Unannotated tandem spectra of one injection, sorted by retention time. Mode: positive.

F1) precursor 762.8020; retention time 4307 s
283.2269(572)
311.3555(452)
325.1534(613)
339.3957(403)
353.2524(493)
367.4343(537)
395.3844(553)
423.4550(472)
451.3957(483)
479.3849(447)
493.5548(415)
709.8315(414)
727.8823(3325)
743.7383(407)
745.0209(3916)
745.8698(10000)

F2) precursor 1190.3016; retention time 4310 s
296.3299(428)
580.6366(4658)
581.6401(9629)
582.6429(5537)
583.6455(623)
608.6679(4243)
609.6708(10000)
610.6740(6265)
611.6775(782)

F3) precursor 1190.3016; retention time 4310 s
580.7429(4609)
581.7038(8696)
582.6508(4185)
608.8120(4683)
609.7464(10000)
610.6761(4839)

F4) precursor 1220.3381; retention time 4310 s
608.6687(1547)
609.6710(6489)
610.6741(10000)
611.6774(7402)
612.6812(2306)

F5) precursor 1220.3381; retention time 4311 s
608.8453(1786)
609.8231(7002)
610.7313(10000)
611.6409(6890)
612.6052(1793)

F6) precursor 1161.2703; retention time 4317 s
296.3299(3833)
297.3333(1960)
300.3249(427)
352.3922(1266)
353.3960(878)
534.5947(482)
535.5981(645)
552.6055(6802)
553.6088(9072)
554.6117(2429)
580.6359(486)
581.6400(696)
590.6576(470)
591.6609(771)
608.6677(6694)
609.6707(10000)
610.6740(3154)

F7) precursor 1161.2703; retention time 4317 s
552.6666(7310)
553.5964(6758)
580.6696(555)
581.6673(535)
608.7682(8823)
609.6514(10000)

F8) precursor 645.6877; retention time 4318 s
165.1955(1253)
295.2802(791)
309.3542(919)
337.3978(742)
348.4305(613)
351.3937(853)
365.4274(959)
377.4630(606)
393.4518(1480)
421.4710(720)
463.5308(1101)
491.5919(749)
505.5902(686)
519.6141(650)
547.7280(658)
561.7600(823)
575.6962(618)
589.6602(1125)
616.8002(724)
618.8076(10000)
627.7568(8976)
628.7020(588)

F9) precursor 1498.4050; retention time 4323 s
325.0515(753)
327.0033(517)
341.0680(2524)
355.1059(7056)
369.0108(1068)
415.0388(1083)
429.1347(10000)
461.0194(549)
502.5237(1108)
503.2058(5898)
577.3358(862)
725.1886(941)
799.3339(724)
801.9344(682)
873.1263(675)
889.7904(593)
915.5819(792)
1307.4023(594)
1438.3448(868)
1464.3599(1556)
1465.1511(1121)
1482.2272(717)

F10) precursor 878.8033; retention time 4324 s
577.6825(3188)
578.6608(10000)
579.5726(9648)
603.6923(1018)
604.6373(3469)
605.6103(4312)
606.6092(444)
607.6050(528)
861.8654(2979)

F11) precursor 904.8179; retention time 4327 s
603.7151(2935)
604.6708(9683)
605.6021(10000)
633.6642(421)
886.9579(439)
887.9404(3159)

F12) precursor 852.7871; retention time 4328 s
524.5941(431)
550.6368(974)
551.6514(2739)
552.6629(5811)
553.5912(5376)
577.6899(2135)
578.6821(8442)
579.6046(10000)
580.6008(487)
581.6164(518)
606.6877(815)
607.6583(1201)
835.8038(1654)

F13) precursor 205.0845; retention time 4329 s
92.0870(5908)
112.0767(6934)
133.8325(6956)
154.0034(6643)
205.0851(10000)

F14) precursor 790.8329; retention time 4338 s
605.5630(421)
737.8314(1237)
755.8009(10000)
772.9694(1014)
773.8427(2401)

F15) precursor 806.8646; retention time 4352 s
608.7167(507)
731.7863(989)
753.9229(2162)
771.8707(7510)
788.8757(3057)
789.8594(10000)

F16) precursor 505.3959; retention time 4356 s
125.1180(3026)
165.0977(2073)
222.1299(1775)
280.8963(3936)
282.1062(5201)
283.0603(10000)
296.3310(2465)
301.1420(2407)
336.3763(2083)
379.4428(2288)
405.3780(1599)
417.0734(4065)
421.4495(2428)
429.4944(1620)
431.6688(1675)
447.3891(2608)
460.7322(1827)
470.5573(1990)
486.7034(1825)
488.5173(9341)
489.3153(2323)
497.0381(2374)

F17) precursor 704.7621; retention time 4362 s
284.2582(2786)
326.3846(449)
340.3734(3615)
380.4420(614)
668.7729(484)
669.8108(958)
674.8114(649)
686.7983(3904)
687.8003(10000)

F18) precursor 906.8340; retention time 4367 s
577.6321(1407)
578.5790(3071)
579.5605(2937)
603.6160(1106)
604.6625(4250)
605.6580(6924)
606.6262(9414)
607.5859(10000)
631.6748(433)
632.6223(1669)
633.6147(2288)
635.6905(444)
660.6647(445)
661.6666(595)
889.0481(430)
889.9078(3135)

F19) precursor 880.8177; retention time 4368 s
551.5732(707)
552.6251(1313)
553.6268(945)
577.6632(2296)
578.6858(7764)
579.6369(10000)
580.6088(7764)
581.5745(7388)
605.6882(1595)
606.6658(6367)
607.6302(7871)
863.1607(435)
863.9161(1929)

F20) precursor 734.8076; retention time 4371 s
370.4140(712)
536.6594(1011)
716.2559(601)
717.1429(2262)
717.8589(10000)

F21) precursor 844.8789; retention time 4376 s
506.4854(586)
520.5626(427)
536.6213(2684)
578.7052(434)
701.8007(468)
784.8693(485)
787.0060(582)
788.8137(2753)
791.8737(494)
808.9059(688)
809.8326(2139)
812.8937(2051)
826.8920(7574)
827.8510(10000)

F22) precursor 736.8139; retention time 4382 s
356.3971(981)
372.4582(405)
680.8439(519)
718.9622(2148)
719.8782(10000)

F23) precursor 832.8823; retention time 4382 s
184.0725(10000)
239.2364(563)
267.2671(1003)
548.5712(706)
814.8693(576)

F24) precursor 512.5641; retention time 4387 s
356.3874(2018)
357.3903(9233)
358.3934(10000)

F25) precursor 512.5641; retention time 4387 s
147.0831(1097)
311.2119(2084)
315.3939(1073)
327.2230(1569)
339.4146(1704)
359.9618(3198)
366.2881(2153)
367.0249(1488)
385.6734(1700)
386.7774(2314)
395.4269(2279)
400.2962(2930)
423.7119(2087)
425.3038(1397)
427.7296(2408)
437.7963(1060)
442.5390(1195)
452.4733(2015)
454.6766(1463)
455.7200(2295)
471.3968(1056)
495.4673(10000)

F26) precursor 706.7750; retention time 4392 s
323.3369(710)
338.3636(1306)
356.3903(3706)
384.3654(404)
426.4360(2186)
552.7198(821)
646.7441(495)
660.8063(808)
671.6706(488)
688.9027(3552)
689.7582(10000)

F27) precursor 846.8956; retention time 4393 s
269.1889(536)
325.3004(447)
367.3912(579)
423.4637(418)
547.6644(774)
549.6026(570)
562.6749(442)
563.6625(456)
564.5463(637)
575.6185(1173)
577.6347(686)
578.6649(752)
590.6213(1314)
591.6821(446)
661.7054(417)
793.9004(804)
810.9011(575)
811.9501(5790)
813.0742(501)
814.9169(668)
828.9662(6284)
829.9106(10000)

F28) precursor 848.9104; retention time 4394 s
549.5214(2137)
551.5793(467)
575.5577(1606)
577.5546(2157)
772.9112(556)
773.8942(566)
795.8945(2096)
813.0217(406)
813.8910(6387)
816.9198(469)
830.9124(4636)
831.8850(9956)
848.8999(10000)

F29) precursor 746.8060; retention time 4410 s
340.3903(1158)
605.6360(793)
710.8130(851)
711.8451(1617)
715.9211(471)
716.9202(908)
728.8270(5814)
729.8505(10000)

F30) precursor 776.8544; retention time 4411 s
370.3750(541)
758.2709(724)
759.1712(2322)
759.8356(10000)

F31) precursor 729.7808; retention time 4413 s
351.3354(841)
379.3500(889)
407.4719(936)
421.4187(792)
432.5184(1219)
435.4470(809)
449.4413(905)
463.4868(971)
477.5620(2064)
505.5316(994)
519.5303(1210)
533.6216(849)
575.6390(822)
589.6872(959)
603.6669(1024)
617.5911(811)
631.6953(894)
645.8099(1187)
659.8466(1113)
673.7078(1305)
702.8079(3221)
711.7961(10000)

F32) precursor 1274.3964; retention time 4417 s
636.6998(4592)
637.7024(10000)
638.7056(5957)
639.7104(726)

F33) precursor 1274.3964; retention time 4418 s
637.2202(8452)
637.9835(10000)
638.7501(4158)

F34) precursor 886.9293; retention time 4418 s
826.8870(443)
830.9575(1710)
851.0915(691)
851.9810(1850)
854.9486(657)
868.4114(509)
869.0942(6768)
870.0076(10000)

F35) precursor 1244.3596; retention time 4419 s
352.3925(611)
608.6680(9595)
609.6709(9297)
636.6990(9316)
637.7018(10000)

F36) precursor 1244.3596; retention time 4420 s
608.7895(8833)
609.7368(8223)
636.8420(10000)
637.7498(9468)

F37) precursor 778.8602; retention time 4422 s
356.3951(1014)
371.3796(479)
372.4324(426)
743.6190(549)
760.1661(772)
761.2494(2883)
761.8877(10000)

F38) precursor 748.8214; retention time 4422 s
272.3077(776)
356.4323(2244)
713.9281(443)
730.8669(3614)
731.8584(10000)

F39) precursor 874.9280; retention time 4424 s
575.5637(466)
821.9493(1179)
839.9416(10000)
856.9919(1503)
857.9510(2722)

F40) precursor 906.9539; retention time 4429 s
551.6083(543)
577.6055(667)
579.6281(1028)
605.6170(10000)
606.6970(923)
607.6415(4375)
633.7060(1864)
635.6361(623)
842.0494(554)
853.9876(786)
872.0609(686)
889.0722(2469)
890.0124(1082)

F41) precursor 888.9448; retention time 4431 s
283.3357(437)
311.3535(447)
353.4209(532)
367.3495(715)
437.4808(429)
451.4091(516)
550.6382(454)
564.7130(495)
604.8307(635)
606.7530(586)
620.6868(627)
815.0985(469)
828.9529(455)
836.0523(744)
852.9799(706)
854.0284(5537)
857.0565(516)
871.0182(8256)
872.0074(10000)

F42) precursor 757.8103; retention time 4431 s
435.5272(710)
463.4717(760)
477.5651(882)
503.0436(660)
505.6547(776)
519.7411(939)
533.5396(690)
547.7897(915)
561.6785(848)
575.7885(848)
589.8013(1351)
603.7526(1105)
617.6887(695)
631.8109(947)
645.7899(809)
659.8569(748)
673.8159(846)
687.8705(935)
701.8478(759)
728.9051(1205)
730.9586(1326)
739.9081(10000)

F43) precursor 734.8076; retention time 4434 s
688.9969(653)
717.1010(1781)
717.8748(10000)

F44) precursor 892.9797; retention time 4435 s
837.9146(654)
857.0517(1112)
858.1100(1224)
874.1409(614)
875.0987(10000)
876.0190(891)

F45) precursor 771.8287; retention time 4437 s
421.4694(861)
449.4548(1118)
463.5071(1173)
491.6563(1038)
505.5954(1015)
519.6602(1472)
533.6435(1086)
547.7239(1108)
561.7527(1202)
575.7542(1291)
589.7873(1167)
603.7490(1372)
617.7482(1089)
631.7908(1423)
645.8694(1229)
659.9093(1078)
673.8224(1445)
687.8434(1485)
701.8455(1198)
715.9592(1633)
744.9754(1496)
753.9335(10000)

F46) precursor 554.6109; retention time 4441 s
358.4123(10000)

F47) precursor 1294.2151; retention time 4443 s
639.6644(773)
665.7172(556)
666.6274(1445)
667.7061(643)
954.1790(696)
1040.0421(1399)
1040.9564(914)
1042.0300(3244)
1057.7394(828)
1082.0944(947)
1082.9226(778)
1109.6304(699)
1164.3691(731)
1168.4349(752)
1232.2102(566)
1234.5480(1593)
1236.3920(847)
1258.5717(1728)
1264.6130(762)
1271.3918(640)
1276.3937(10000)
1277.3911(635)

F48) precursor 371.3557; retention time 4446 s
135.1371(3945)
136.1089(4791)
148.1282(4347)
149.1290(3319)
161.1842(4102)
162.1193(4715)
163.1912(3465)
204.2000(4615)
205.2111(3656)
216.1864(3790)
234.2586(5871)
235.2499(5042)
244.2208(10000)
245.2493(7735)
258.3170(6051)
259.2337(5942)
260.2718(4056)
261.2787(4958)
274.2865(4397)
275.2948(3784)
288.3006(5293)
289.2767(5561)

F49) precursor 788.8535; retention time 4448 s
184.0299(471)
284.3527(459)
519.6602(467)
752.8706(570)
753.8680(1331)
757.9020(809)
758.9436(728)
770.1356(473)
770.9469(3905)
771.9175(10000)

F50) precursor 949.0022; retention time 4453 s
537.5983(553)
549.5391(2435)
551.6586(677)
563.5758(2277)
565.4662(1112)
577.5893(2610)
579.6694(569)
591.6190(1189)
605.6685(558)
647.6622(8042)
648.8913(666)
649.7143(10000)
661.8140(2781)
663.6974(2491)
675.7189(8574)
677.8364(9307)
689.7329(2698)
703.7488(1377)
896.1342(543)
914.1724(748)
931.1094(1641)
932.0477(2179)

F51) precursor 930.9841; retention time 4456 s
367.3855(447)
603.7071(988)
629.6692(408)
631.6833(1600)
634.8050(498)
659.6430(403)
878.0477(706)
895.0651(1050)
896.0447(3969)
897.0594(435)
912.4186(989)
913.0923(6657)
914.0215(10000)

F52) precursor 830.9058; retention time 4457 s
184.0182(623)
193.2412(416)
494.5627(621)
522.4403(478)
550.7017(782)
562.6610(427)
574.7918(511)
578.7224(462)
592.6134(421)
690.5510(615)
732.9124(3213)
746.8906(1001)
772.8782(877)
774.9998(968)
788.8965(752)
794.8985(849)
795.9192(3146)
796.8951(614)
798.9120(809)
800.9305(425)
812.9170(9853)
813.9264(10000)

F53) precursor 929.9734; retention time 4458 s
646.7784(524)
873.9982(648)
893.9990(1155)
895.0491(1899)
911.1965(506)
912.0858(6332)
913.0403(10000)

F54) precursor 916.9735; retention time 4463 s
864.0358(1267)
882.0347(10000)
899.2102(1084)
900.0839(2333)

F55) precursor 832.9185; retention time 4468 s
184.0970(469)
342.4068(642)
520.7260(691)
576.7604(985)
577.7091(476)
590.8526(571)
815.0887(5055)
815.9980(10000)

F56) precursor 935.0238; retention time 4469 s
899.1000(1292)
900.0084(1218)
917.0300(10000)
918.0283(766)

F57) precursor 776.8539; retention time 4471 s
356.4213(816)
759.1208(2780)
759.9606(10000)

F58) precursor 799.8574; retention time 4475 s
463.4764(820)
474.4807(1884)
475.5449(1337)
476.5455(1832)
519.6906(917)
533.6603(773)
547.6389(872)
558.7247(835)
560.7334(936)
561.6389(1043)
589.6973(1167)
603.7988(721)
631.7426(929)
645.7471(1201)
673.9192(693)
687.8517(787)
715.9621(739)
729.8237(687)
770.9171(3882)
772.8756(2278)
781.9368(10000)
782.9385(788)

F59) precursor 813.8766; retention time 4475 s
505.6003(867)
519.5945(974)
533.7075(951)
547.6403(1134)
561.7084(1442)
589.6992(1112)
603.7114(1509)
617.8594(1068)
631.6993(1522)
645.8467(1154)
659.7747(933)
673.7912(1354)
687.8433(1498)
701.7905(1187)
715.8627(1311)
729.9382(1288)
743.8716(1018)
757.9122(1712)
784.9761(889)
786.9740(2290)
795.1718(1023)
795.9835(10000)

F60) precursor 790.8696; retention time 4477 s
592.7772(2102)
605.7399(770)
772.9226(2559)
774.0170(10000)

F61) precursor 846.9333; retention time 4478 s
534.5959(446)
535.5990(180)
562.6266(70)
576.6428(54)
590.6581(828)
591.6619(358)
592.6645(58)
594.6526(74)
828.9255(397)
829.9277(230)
830.9320(60)
846.9337(10000)

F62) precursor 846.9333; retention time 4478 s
534.7206(2533)
562.6979(400)
590.8337(4982)
591.8572(557)
829.0701(10000)
830.1558(2116)

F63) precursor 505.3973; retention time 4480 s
109.1014(8581)
128.9619(7891)
202.9598(9904)
212.0016(10000)
304.8848(8369)
313.0567(8978)
497.2378(9336)

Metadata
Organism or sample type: Homo sapiens
Acquired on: LTQ Orbitrap Velos
Sample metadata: method: lipidomics, positive mode, HSS T3 column, LTQ Orbitrap Velos; treatment: icMERS-CoV infection; time: 48 h; material: primary human microvascular endothelial cells; extract: MPLEx chloroform phase (lipids)
Data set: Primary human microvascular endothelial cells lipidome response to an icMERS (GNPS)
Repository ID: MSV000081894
